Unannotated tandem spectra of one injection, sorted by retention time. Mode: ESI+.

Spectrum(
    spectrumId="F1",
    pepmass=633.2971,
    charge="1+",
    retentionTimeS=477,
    mzs=[153.9402, 161.9763, 222.0439, 224.0591, 236.0592, 240.0538, 242.0711, 254.0721, 322.1570, 329.1175, 347.1281, 349.1437, 359.1280, 365.1387, 367.1537, 383.1301, 385.1426, 454.2004, 508.2124, 510.2246, 633.2943],
    intensities=[3, 4, 4, 13, 4, 6, 5, 5, 4, 28, 100, 54, 8, 21, 15, 7, 6, 15, 38, 10, 55]
)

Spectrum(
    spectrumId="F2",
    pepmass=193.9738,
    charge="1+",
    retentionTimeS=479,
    mzs=[77.8951, 111.9690, 129.9792, 130.0172, 135.0444, 141.9702, 152.9475, 170.9581],
    intensities=[14, 58, 23, 60, 100, 16, 40, 51]
)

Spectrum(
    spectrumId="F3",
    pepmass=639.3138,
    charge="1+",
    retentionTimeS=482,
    mzs=[165.0914, 210.0506, 211.0587, 212.0660, 213.7944, 224.0660, 313.1528, 315.1689, 332.8511, 335.1342, 335.1754, 336.1370, 337.1500, 347.1344, 349.1460, 387.1477, 389.1445, 512.2282, 514.2310, 619.3037, 639.3139],
    intensities=[2, 4, 6, 26, 2, 100, 23, 13, 3, 93, 3, 3, 30, 36, 3, 3, 3, 2, 3, 5, 44]
)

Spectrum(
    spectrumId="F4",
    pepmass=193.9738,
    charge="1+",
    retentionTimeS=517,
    mzs=[102.0223, 111.9688, 129.9791, 130.0170, 135.0445, 136.0881, 141.9707, 152.9474, 170.9581, 170.9734],
    intensities=[18, 20, 18, 52, 100, 13, 25, 55, 47, 46]
)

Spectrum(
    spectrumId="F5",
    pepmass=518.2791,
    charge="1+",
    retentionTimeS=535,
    mzs=[395.2241, 413.2366, 431.2474, 449.2578, 467.2689, 472.2752, 477.2515, 495.2621],
    intensities=[5, 24, 52, 100, 19, 5, 3, 4]
)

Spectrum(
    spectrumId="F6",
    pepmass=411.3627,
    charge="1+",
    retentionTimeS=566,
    mzs=[81.0707, 83.0859, 84.0815, 95.0862, 97.1015, 126.0551, 149.0963, 174.1047, 175.1121, 189.1277, 201.1280, 203.1433, 411.3640],
    intensities=[3, 2, 15, 4, 2, 2, 76, 3, 28, 100, 2, 15, 19]
)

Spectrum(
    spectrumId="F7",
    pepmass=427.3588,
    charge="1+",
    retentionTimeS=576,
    mzs=[81.0706, 83.0864, 93.0705, 95.0862, 105.0702, 107.0862, 109.1018, 119.0862, 121.1014, 123.1169, 133.1014, 135.1173, 147.1173, 149.0962, 149.1329, 161.0963, 161.1325, 163.1487, 165.0915, 173.1324, 175.1117, 175.1481, 187.1479, 189.1276, 189.1640, 201.1644, 203.1429, 203.1797, 215.1798, 217.1958, 229.1951, 243.2104, 255.2104, 257.2260, 291.2315, 301.2184],
    intensities=[27, 7, 10, 28, 7, 12, 23, 9, 19, 11, 11, 20, 15, 100, 18, 7, 22, 13, 8, 7, 10, 13, 7, 26, 13, 7, 8, 12, 13, 12, 13, 14, 7, 15, 7, 9]
)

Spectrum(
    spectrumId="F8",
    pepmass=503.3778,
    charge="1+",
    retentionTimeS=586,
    mzs=[192.8251, 323.2552, 408.4612, 485.3639],
    intensities=[12, 25, 17, 100]
)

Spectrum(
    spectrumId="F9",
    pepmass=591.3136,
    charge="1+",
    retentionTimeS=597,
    mzs=[116.0712, 121.0339, 124.0762, 133.0239, 143.0847, 146.1055, 180.1022, 277.2200, 299.1402, 301.1551, 303.1708, 466.2333, 588.8497],
    intensities=[9, 2, 3, 3, 2, 2, 51, 2, 7, 100, 20, 3, 3]
)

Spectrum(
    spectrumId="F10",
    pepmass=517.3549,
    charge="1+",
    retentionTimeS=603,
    mzs=[91.9248, 131.8715, 172.1138, 176.9919, 195.0041, 219.0624, 251.0298, 321.2778, 337.2719, 484.3521, 489.2809, 499.3405, 502.3296, 517.3494],
    intensities=[7, 2, 2, 10, 4, 3, 7, 7, 12, 8, 2, 31, 3, 100]
)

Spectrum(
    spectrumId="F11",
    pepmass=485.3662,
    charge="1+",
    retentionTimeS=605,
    mzs=[187.0369, 321.2767, 485.3624],
    intensities=[76, 100, 55]
)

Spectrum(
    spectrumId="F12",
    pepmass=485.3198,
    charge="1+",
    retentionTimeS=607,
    mzs=[187.0368, 321.2766, 485.3237],
    intensities=[70, 100, 79]
)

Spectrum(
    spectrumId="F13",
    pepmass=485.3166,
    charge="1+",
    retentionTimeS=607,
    mzs=[91.9238, 187.0368, 321.2767, 485.3183],
    intensities=[2, 75, 100, 72]
)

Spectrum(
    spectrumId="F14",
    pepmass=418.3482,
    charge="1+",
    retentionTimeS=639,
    mzs=[81.0705, 83.0864, 95.0860, 109.1017, 123.1172, 136.0521, 137.0599, 138.0678, 150.0678, 151.0755, 152.0831, 161.0603, 163.0755, 175.0754, 177.0912, 187.1115, 189.0911, 191.1073, 192.1145, 217.1224, 386.2814, 400.3340, 418.3489],
    intensities=[4, 2, 4, 6, 4, 14, 37, 23, 16, 17, 3, 3, 6, 3, 56, 2, 3, 12, 3, 3, 4, 100, 63]
)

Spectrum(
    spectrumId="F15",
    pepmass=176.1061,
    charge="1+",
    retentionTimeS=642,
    mzs=[82.0532, 93.0453, 94.0531, 95.0609, 108.0687, 109.0401, 134.0715, 135.0793, 136.0744, 153.0898, 161.0824, 176.1060],
    intensities=[8, 4, 15, 4, 5, 2, 46, 100, 2, 3, 2, 40]
)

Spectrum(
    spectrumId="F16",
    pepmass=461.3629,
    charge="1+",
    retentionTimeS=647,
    mzs=[81.0707, 83.0863, 93.0708, 95.0861, 97.1021, 107.0866, 109.1016, 111.1175, 119.0865, 121.1020, 123.1176, 135.1178, 137.0600, 137.1328, 139.0758, 149.0969, 149.1329, 151.0764, 161.1336, 164.0841, 165.0911, 166.0951, 167.0711, 177.0920, 177.1644, 179.0710, 187.1122, 193.0856, 203.1073, 205.1235, 217.1230, 397.3464, 415.3552, 425.3424, 443.3512, 461.3610],
    intensities=[58, 34, 19, 61, 27, 11, 31, 13, 13, 15, 24, 15, 11, 17, 19, 13, 16, 20, 10, 21, 100, 16, 27, 19, 9, 14, 10, 12, 11, 23, 10, 13, 23, 12, 42, 64]
)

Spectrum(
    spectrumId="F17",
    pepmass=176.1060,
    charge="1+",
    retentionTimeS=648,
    mzs=[82.0532, 93.0453, 94.0531, 95.0609, 108.0686, 109.0401, 134.0715, 135.0792, 136.0745, 153.0898, 176.1059],
    intensities=[8, 4, 14, 4, 5, 2, 46, 100, 2, 3, 42]
)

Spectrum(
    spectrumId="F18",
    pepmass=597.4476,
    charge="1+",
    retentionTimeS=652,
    mzs=[85.0766, 91.9241, 105.0321, 112.0875, 151.0986, 152.1196, 165.0912, 189.1260, 191.1050, 205.1209, 219.1363, 247.1311, 259.2052, 261.1469, 275.1636, 317.2063, 318.2161, 356.3948, 428.3661, 429.3693, 468.3575, 512.2409, 597.4497],
    intensities=[2, 2, 1, 2, 2, 2, 3, 3, 2, 3, 3, 2, 3, 3, 1, 2, 11, 1, 2, 1, 18, 1, 100]
)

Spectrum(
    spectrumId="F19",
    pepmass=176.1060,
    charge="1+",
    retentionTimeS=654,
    mzs=[82.0532, 93.0453, 94.0531, 95.0609, 108.0686, 109.0400, 134.0714, 135.0792, 136.0745, 153.0897, 161.0823, 176.1058],
    intensities=[9, 4, 14, 5, 5, 2, 45, 100, 2, 4, 2, 42]
)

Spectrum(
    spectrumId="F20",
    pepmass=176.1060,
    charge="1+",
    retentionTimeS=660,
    mzs=[82.0532, 93.0453, 94.0531, 95.0609, 108.0686, 109.0401, 134.0715, 135.0792, 153.0897, 161.0823, 176.1058],
    intensities=[9, 4, 15, 4, 5, 2, 46, 100, 4, 2, 41]
)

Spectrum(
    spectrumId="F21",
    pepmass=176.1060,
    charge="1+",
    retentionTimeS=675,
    mzs=[82.0532, 93.0453, 94.0531, 95.0609, 108.0686, 109.0400, 134.0715, 135.0792, 136.0744, 153.0897, 176.1058],
    intensities=[7, 5, 14, 4, 5, 3, 47, 100, 2, 4, 42]
)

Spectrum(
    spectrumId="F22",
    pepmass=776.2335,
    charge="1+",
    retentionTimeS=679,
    mzs=[91.0580, 91.9221, 114.0738, 149.0450, 167.0556, 190.0707, 223.0640, 225.0432, 227.0227, 239.0952, 266.9985, 268.9776, 281.0514, 283.0300, 284.9778, 285.0099, 297.0825, 299.0617, 303.0198, 324.9878, 341.0179, 342.9961, 344.9775, 355.0700, 359.0286, 359.0739, 371.1020, 373.0812, 415.0369, 429.0891, 445.1190, 503.1063],
    intensities=[50, 3, 4, 10, 24, 2, 27, 22, 4, 5, 3, 7, 10, 7, 3, 63, 8, 85, 2, 2, 4, 5, 7, 100, 59, 2, 28, 7, 5, 27, 6, 3]
)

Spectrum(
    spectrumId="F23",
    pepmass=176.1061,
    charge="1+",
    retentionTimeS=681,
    mzs=[82.0532, 93.0453, 94.0531, 95.0609, 108.0686, 109.0400, 134.0715, 135.0792, 136.0745, 153.0897, 176.1058],
    intensities=[7, 4, 14, 4, 5, 2, 45, 100, 2, 4, 40]
)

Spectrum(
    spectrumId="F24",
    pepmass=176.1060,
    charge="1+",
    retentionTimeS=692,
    mzs=[82.0532, 93.0453, 94.0531, 95.0609, 108.0686, 109.0400, 134.0715, 135.0793, 153.0898, 176.1059],
    intensities=[6, 4, 13, 3, 4, 2, 43, 100, 4, 42]
)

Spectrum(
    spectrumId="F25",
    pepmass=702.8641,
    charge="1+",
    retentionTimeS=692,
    mzs=[90.9773, 158.9643, 226.9518, 294.9392, 362.9262, 430.9124],
    intensities=[39, 53, 100, 6, 20, 3]
)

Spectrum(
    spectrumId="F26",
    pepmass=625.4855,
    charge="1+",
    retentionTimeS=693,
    mzs=[81.0709, 91.9215, 153.8760, 190.0766, 200.9529, 226.9317, 252.2682, 264.2690, 275.1611, 289.1791, 332.2328, 446.2979, 544.5121, 562.5211, 625.4877],
    intensities=[2, 4, 2, 2, 6, 2, 3, 15, 2, 2, 21, 2, 3, 4, 100]
)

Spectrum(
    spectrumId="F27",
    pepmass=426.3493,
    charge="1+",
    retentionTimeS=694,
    mzs=[81.0706, 95.0861, 109.1018, 123.1174, 136.0887, 137.0966, 137.1330, 164.0835, 165.0913, 166.0950, 203.1074, 205.1228, 426.3495],
    intensities=[4, 7, 3, 3, 3, 2, 4, 25, 100, 4, 2, 10, 75]
)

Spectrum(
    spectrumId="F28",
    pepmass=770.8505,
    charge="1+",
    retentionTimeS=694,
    mzs=[90.9773, 158.9642, 226.9516, 294.9398, 362.9267, 430.9136],
    intensities=[40, 50, 100, 6, 20, 8]
)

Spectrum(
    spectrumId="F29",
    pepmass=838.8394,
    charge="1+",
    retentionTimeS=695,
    mzs=[90.9773, 158.9644, 226.9517, 294.9369, 362.9266, 430.9140, 498.9021],
    intensities=[30, 41, 100, 7, 21, 19, 2]
)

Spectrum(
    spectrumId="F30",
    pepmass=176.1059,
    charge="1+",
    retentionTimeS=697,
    mzs=[82.0532, 93.0453, 94.0531, 95.0609, 108.0686, 109.0401, 134.0715, 135.0792, 153.0897, 176.1058],
    intensities=[6, 4, 13, 4, 4, 2, 43, 100, 4, 41]
)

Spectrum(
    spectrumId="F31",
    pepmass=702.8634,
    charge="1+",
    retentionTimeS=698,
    mzs=[90.9773, 158.9643, 226.9517, 294.9396, 362.9262, 430.9156],
    intensities=[39, 54, 100, 6, 17, 5]
)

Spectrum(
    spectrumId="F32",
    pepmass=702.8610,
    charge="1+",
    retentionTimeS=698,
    mzs=[90.9773, 158.9643, 226.9517, 294.9382, 362.9268, 430.9142],
    intensities=[39, 55, 100, 6, 17, 6]
)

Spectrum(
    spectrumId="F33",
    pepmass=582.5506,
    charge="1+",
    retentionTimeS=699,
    mzs=[82.0659, 95.0862, 121.1014, 252.2686, 264.2688, 282.2798, 516.5131, 528.5134, 546.5211, 564.5333],
    intensities=[3, 3, 3, 14, 100, 11, 3, 5, 5, 7]
)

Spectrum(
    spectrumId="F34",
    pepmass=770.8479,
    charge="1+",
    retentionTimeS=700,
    mzs=[90.9773, 158.9643, 226.9517, 294.9403, 362.9262, 430.9139],
    intensities=[34, 46, 100, 4, 19, 11]
)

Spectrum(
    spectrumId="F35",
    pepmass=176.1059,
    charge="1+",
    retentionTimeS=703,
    mzs=[82.0532, 93.0453, 94.0531, 95.0609, 108.0686, 109.0401, 134.0715, 135.0792, 136.0745, 153.0897, 176.1058],
    intensities=[8, 4, 16, 4, 5, 2, 47, 100, 2, 4, 40]
)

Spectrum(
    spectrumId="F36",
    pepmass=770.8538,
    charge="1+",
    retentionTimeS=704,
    mzs=[90.9772, 158.9642, 226.9516, 294.9375, 362.9265, 430.9128],
    intensities=[37, 53, 100, 7, 23, 12]
)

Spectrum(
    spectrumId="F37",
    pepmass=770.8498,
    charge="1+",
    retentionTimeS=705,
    mzs=[90.9773, 158.9642, 226.9517, 294.9390, 362.9266, 430.9140],
    intensities=[34, 52, 100, 5, 21, 9]
)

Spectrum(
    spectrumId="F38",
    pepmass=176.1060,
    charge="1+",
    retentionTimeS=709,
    mzs=[82.0532, 93.0453, 94.0531, 95.0609, 108.0686, 109.0400, 134.0715, 135.0792, 153.0897, 176.1058],
    intensities=[6, 4, 14, 4, 4, 3, 44, 100, 4, 43]
)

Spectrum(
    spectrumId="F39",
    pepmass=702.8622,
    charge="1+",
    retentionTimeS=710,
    mzs=[90.9773, 158.9643, 226.9517, 294.9398, 362.9268, 430.9154],
    intensities=[41, 50, 100, 6, 16, 4]
)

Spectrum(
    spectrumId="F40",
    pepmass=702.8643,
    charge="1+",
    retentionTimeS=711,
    mzs=[90.9772, 158.9642, 226.9516, 294.9388, 362.9264, 430.9133],
    intensities=[39, 51, 100, 7, 19, 4]
)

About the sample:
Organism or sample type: Mus musculus
MS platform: Q Exactive
Study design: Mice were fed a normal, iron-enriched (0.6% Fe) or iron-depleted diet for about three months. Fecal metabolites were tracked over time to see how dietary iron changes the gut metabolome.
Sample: material: feces; extract: methanol-water (4:1); method: C18 reverse phase, positive ESI, Q Exactive; treatment: iron-deficient diet; time: day 75; health: healthy
Dataset: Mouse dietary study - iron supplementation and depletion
